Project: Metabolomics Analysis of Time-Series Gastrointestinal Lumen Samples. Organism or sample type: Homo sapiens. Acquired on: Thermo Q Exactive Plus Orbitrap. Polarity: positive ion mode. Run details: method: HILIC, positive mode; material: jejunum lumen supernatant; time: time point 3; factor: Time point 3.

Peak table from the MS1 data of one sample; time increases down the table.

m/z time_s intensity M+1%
158.9645 468 2.0e6 -
146.0928 468 7.7e5 4
72.0810 468 1.9e6 -
165.0551 468 2.3e5 -
182.0817 469 1.9e6 12
189.1238 469 1.2e6 -
140.0686 469 4.4e5 -
345.2141 469 3.9e5 -
233.1503 469 3.9e5 10
116.0709 469 1.3e6 -
122.1085 469 9.8e5 -
167.1357 469 3.1e5 -
64.0161 470 1.8e6 -
260.1612 470 4.3e5 -
146.1179 471 5.4e5 -
214.0302 471 3.9e5 -
187.1137 471 2.5e6 6
246.1455 471 6.9e5 -
77.1092 471 6.5e5 -
180.0496 471 5.0e5 -
268.1275 471 3.1e5 -
872.8338 471 3.0e5 -
64.0161 472 2.5e6 2
294.9397 472 2.4e6 5
170.1007 472 1.6e6 4
566.8901 472 8.9e5 12
184.0949 472 8.9e5 -
634.8779 472 8.4e5 15
218.1520 472 5.2e5 11
167.0788 472 5.2e5 -
220.1677 472 3.2e5 -
304.0598 472 2.9e5 -
211.1058 472 2.6e5 -
430.9148 472 2.3e6 9
75.0999 472 2.1e6 -
118.0656 472 1.5e6 -
498.9024 472 1.4e6 11
838.8404 472 4.5e5 11
306.0760 472 4.3e5 -
169.1704 472 4.0e5 -
185.1152 472 2.9e5 -
255.1012 472 2.7e5 -
736.8590 472 2.5e5 -
72.0810 473 2.0e6 -
702.8650 473 6.8e5 14
238.0883 473 2.5e5 -
770.8527 473 5.6e5 10
173.0789 473 3.6e5 -
668.8714 473 2.7e5 -
205.0687 474 6.0e5 -
241.1164 474 3.0e5 -
74.0997 474 2.7e5 -
804.8457 474 2.4e5 -
219.1345 474 1.2e6 13
420.1887 474 3.1e5 18
165.1401 474 2.5e5 -
359.2298 474 5.5e5 22
495.2461 474 3.1e5 -
144.1023 474 2.9e5 -
88.0759 475 2.2e6 -
116.1073 475 1.6e6 -
115.1233 475 1.8e6 -
214.0355 475 4.5e5 -
298.0258 475 4.4e5 -
283.1275 475 2.4e5 -
446.2623 476 2.6e5 -
70.0653 476 2.1e6 -
214.1477 476 5.2e5 -
114.0917 477 1.1e6 -
141.0661 477 4.1e5 -
347.1934 477 3.8e5 -
144.1387 477 3.1e5 -
464.2183 477 3.0e5 -
123.1148 477 2.5e6 -
700.3524 477 2.7e5 -
148.0431 477 2.4e5 -
118.0656 478 1.8e6 -
243.1345 478 4.2e5 -
207.0805 478 4.1e5 -
70.0654 479 2.7e6 5
102.1280 479 1.8e6 7
141.1390 479 1.6e6 -
261.1453 479 1.6e6 12
117.1389 479 9.0e5 5
334.1982 479 6.1e5 19
143.1547 479 5.9e5 -
98.0967 479 5.3e5 -
96.0810 479 5.2e5 -
425.2519 479 5.2e5 -
712.8864 479 3.1e5 51
334.1407 479 2.8e5 -
212.2127 479 2.7e5 -
115.1233 479 2.2e6 8
100.1123 479 8.6e5 6
83.0606 479 6.7e5 -
253.1191 480 7.4e5 12
295.1297 480 6.0e5 -
332.1825 480 3.5e5 -
157.1340 480 3.0e5 -
145.1703 481 1.2e6 11
167.1547 481 1.0e6 -
117.1389 481 8.6e5 -
214.0327 481 6.0e5 9
74.0942 481 4.3e5 -
465.2833 481 2.9e5 -
260.1519 481 2.6e5 -
421.2128 481 2.5e5 -
75.1000 481 2.4e6 -
302.1720 481 2.2e6 17
210.1972 481 1.5e6 -
140.1267 481 5.1e5 -
263.0986 481 3.3e5 -
343.1986 481 2.3e5 -
474.2571 482 2.0e6 22
114.0917 482 1.3e6 -
290.1719 482 7.8e5 13
496.2390 482 4.8e5 26
213.1243 482 4.6e5 -
320.1826 482 4.0e5 -
304.1877 482 2.8e5 -
241.1164 482 2.4e5 -
324.1539 482 1.5e6 15
552.2679 482 1.4e6 28
466.2285 482 1.2e6 21
444.2464 482 1.0e6 23
247.1296 482 6.9e5 -
574.2501 482 5.4e5 29
209.0903 482 5.0e5 -
312.1540 482 4.8e5 -
122.0815 482 4.5e5 -
207.0805 482 3.3e5 -
118.0654 483 2.1e6 -
197.0902 483 9.4e5 8
774.3798 483 2.8e5 36
70.0654 483 2.0e6 -
395.2639 483 5.7e5 18
294.1458 483 3.1e5 -
373.2820 484 1.7e6 17
83.0606 484 6.9e5 -
214.1464 484 6.1e5 -
325.1490 484 5.0e5 -
116.1073 484 2.6e6 -
182.1657 484 1.9e6 -
184.1814 484 1.8e6 12
347.1935 484 8.5e5 18
134.1179 484 8.0e5 -
214.1499 484 4.9e5 -
303.1672 484 4.0e5 -
402.2359 484 4.0e5 -
424.2177 484 3.0e5 -
349.1516 485 1.0e6 14
214.0351 485 5.7e5 7
371.1337 485 4.6e5 -
185.1654 485 3.8e5 -
219.0723 485 3.4e5 -
88.0759 485 2.6e6 -
418.2293 485 3.0e5 -
72.0810 486 1.9e6 -
417.2352 486 4.3e5 -
440.2125 486 4.2e5 24
118.0654 486 2.3e6 -
369.1755 486 9.6e5 15
470.2235 486 5.3e5 -
283.1295 486 4.7e5 -
448.2413 486 3.8e5 -
591.2424 486 3.0e5 -
439.2175 486 3.0e5 -
247.1297 486 2.6e5 -
305.1115 486 2.3e5 -
260.1613 487 7.4e5 11
318.1669 487 4.5e5 -
282.1432 487 3.8e5 -
276.1562 487 2.5e6 12
298.1382 487 1.2e6 11
581.2942 487 5.2e5 33
603.2766 487 4.5e5 33
581.2073 488 8.4e5 30
74.0846 488 3.6e5 -
603.1890 488 2.6e5 -
102.1280 488 1.7e6 -
114.0917 488 1.2e6 -
287.1044 488 1.0e6 9
344.1825 488 3.8e5 -
339.1648 488 2.7e5 -
214.1502 489 5.2e5 -
118.0654 489 2.4e6 -
320.1825 489 1.7e6 17
290.1719 489 1.1e6 11
427.2175 489 8.1e5 -
466.2285 489 6.3e5 20
342.1646 489 5.6e5 8
312.1540 489 4.6e5 -
74.1086 489 3.4e5 -
452.2154 489 3.2e5 -
241.1165 489 3.0e5 -
332.1225 489 2.3e5 -
265.1225 490 2.2e6 12
405.2355 490 2.1e6 17
487.2653 490 1.2e6 27
239.1033 490 4.7e5 -
447.2463 490 4.7e5 -
74.0850 490 3.6e5 -
310.1405 490 3.1e5 -
444.2464 490 9.5e5 24
280.1300 490 4.5e5 -
319.1409 491 3.1e5 -
176.0412 491 2.5e5 -
423.1886 491 2.4e5 -
117.1389 491 6.3e5 -
596.3530 491 3.7e5 57
285.1290 491 3.1e5 -
288.1478 491 2.3e5 -
118.0865 492 2.0e6 -
154.0591 492 1.7e6 -
377.2154 492 1.6e6 14
133.0742 492 1.1e6 -
269.1848 492 8.7e5 -
642.3741 492 7.6e5 36
157.0780 492 7.0e5 -
229.1189 492 7.0e5 -
136.0486 492 6.9e5 -
380.2343 492 5.9e5 -
513.2658 492 3.7e5 -
399.1974 492 3.7e5 -
139.0673 492 2.7e5 -
114.0666 492 2.6e5 -
753.4162 492 2.5e5 -
75.1000 492 2.3e6 -
658.3790 492 7.5e5 40
303.1461 492 7.1e5 19
214.0330 492 6.5e5 -
775.3981 492 6.4e5 34
228.1350 492 5.9e5 -
278.1178 492 5.9e5 -
391.2312 492 4.6e5 -
136.0931 492 4.4e5 -
317.1830 492 2.8e5 -
189.1240 492 2.8e5 -
415.2197 492 2.6e5 -
472.2409 492 2.5e5 -
489.2682 493 7.6e5 -
680.3613 493 7.4e5 36
217.1301 493 6.3e5 -
432.2466 493 5.8e5 -
283.1297 493 5.2e5 -
607.3215 493 4.1e5 41
496.2764 493 3.0e5 -
431.2144 493 2.9e5 -
134.0192 493 2.9e5 -
300.0997 493 2.7e5 -
118.0657 493 2.0e6 -
511.2501 493 1.4e6 29
470.3349 493 1.1e6 26
454.2283 493 7.2e5 11
424.2178 493 4.6e5 -
270.1460 493 3.8e5 -
320.1251 493 3.4e5 -
339.1649 493 2.5e5 -
227.1009 494 2.1e6 8
209.0903 494 1.7e6 10
359.2662 494 1.3e6 18
116.0709 494 5.9e5 -
406.2672 494 2.4e5 -
342.1068 494 2.3e5 -
247.0933 494 8.4e5 -
298.1382 494 5.3e5 -
137.0381 494 2.3e5 -
276.1563 495 6.2e5 8
440.2128 495 3.8e5 -
270.0859 495 3.3e5 -
215.1032 495 2.8e5 -
138.0443 495 2.8e5 -
362.1333 495 2.3e5 -
485.2346 495 6.7e5 23
286.0841 495 5.4e5 -
239.1034 495 3.5e5 -
418.2306 495 2.8e5 -
276.0939 495 2.7e5 -
516.2678 496 1.6e6 24
115.1233 496 1.5e6 -
391.2384 496 1.1e6 18
538.2499 496 1.0e6 29
114.0917 496 9.3e5 -
318.1669 496 8.6e5 17
288.1562 496 8.4e5 12
310.1384 496 5.6e5 15
264.1020 496 4.6e5 -
568.2630 496 4.4e5 22
291.1436 496 4.4e5 -
340.1495 496 4.2e5 21
553.2608 496 3.1e5 -
524.2632 496 2.4e5 -
636.3007 496 1.3e6 31
658.2826 496 1.1e6 30
500.2338 496 2.8e5 -
229.1189 496 1.7e6 11
375.1885 496 7.4e5 19
332.1825 496 3.1e5 -
397.1708 496 2.5e5 -
291.0936 496 2.4e5 -
389.1443 497 1.1e6 24
367.1622 497 5.3e5 22
102.1280 497 1.4e6 -
303.0960 497 5.9e5 -
531.2788 497 4.1e5 29
547.3252 497 2.6e5 33
320.1826 497 2.3e5 -
118.0654 498 2.4e6 -
474.1973 498 1.4e6 23
452.2152 498 1.0e6 21
122.0967 498 7.9e5 -
381.1778 498 5.1e5 -
114.0917 499 1.0e6 -
474.2569 499 2.8e5 -
355.1984 500 3.9e5 -
478.3011 500 3.3e5 28
827.8982 500 2.5e5 122
431.3854 500 2.4e5 -
456.3193 500 1.6e6 29
118.0615 500 1.4e6 -
214.1466 500 5.5e5 -
189.1240 500 5.3e5 -
276.1563 500 5.3e5 -
303.1672 500 2.9e5 -
115.1233 501 1.3e6 -
83.0606 501 1.2e6 3
395.1936 501 4.1e5 -
237.0911 501 3.8e5 -
306.1669 501 2.8e5 -
246.1456 501 1.3e6 10
362.1931 502 7.5e5 17
214.1497 502 5.7e5 -
268.1276 502 5.5e5 -
239.1009 502 3.0e5 -
418.2306 502 2.4e5 -
467.2990 503 8.8e5 29
164.0298 503 8.6e5 -
440.2128 503 5.4e5 24
382.1618 503 3.0e5 -
635.2695 503 2.3e5 -
384.1752 503 2.3e5 -
74.0854 503 2.3e5 -
129.0662 503 2.3e6 -
382.2459 503 2.0e6 21
102.0552 503 1.1e6 -
74.0603 503 7.8e5 -
404.2280 503 4.4e5 19
142.0479 503 3.9e5 -
690.3682 503 3.6e5 -
397.1705 503 3.5e5 -
712.3504 503 3.0e5 17
169.0613 503 3.0e5 -
463.1810 503 2.7e5 -
203.1144 504 1.4e6 -
107.0866 504 4.0e5 -
500.2741 504 2.6e5 69
348.1777 504 2.6e5 -
396.1864 504 2.3e5 -
102.1280 504 1.3e6 -
310.1406 504 1.3e6 17
270.1458 504 9.5e5 16
332.1226 504 6.4e5 -
79.0916 504 4.1e5 -
244.1301 504 2.8e5 -
292.1278 504 2.3e5 -
550.2613 505 1.1e6 22
362.1333 505 3.9e5 12
528.2792 505 3.7e5 -
340.1509 505 3.6e5 -
269.1139 505 2.2e6 11
291.0960 505 1.4e6 14
247.1297 505 1.3e6 11
244.0951 505 2.5e5 -
120.0659 505 2.4e6 -
369.1755 505 1.4e6 16
347.1935 505 8.9e5 14
430.1709 505 5.4e5 24
148.0431 505 4.6e5 -
114.0917 506 8.5e5 -
214.1093 506 2.7e5 -
408.1888 506 2.5e5 -
444.1868 506 4.2e5 19
464.2150 506 2.7e5 24
422.2042 506 2.5e5 -
423.1887 507 1.6e6 23
445.1707 507 1.5e6 19
276.1562 507 7.5e5 10
214.1466 507 6.2e5 -
465.1994 507 4.6e5 21
298.1383 507 4.3e5 -
615.8412 507 3.3e5 55
444.2464 507 3.2e5 11
183.0746 507 1.9e6 7
262.1405 507 6.1e5 -
284.1225 507 5.7e5 -
214.0302 507 4.8e5 -
311.1246 508 5.7e5 16
596.3310 508 5.0e5 81
506.2260 508 4.7e5 26
88.0759 508 2.6e6 -
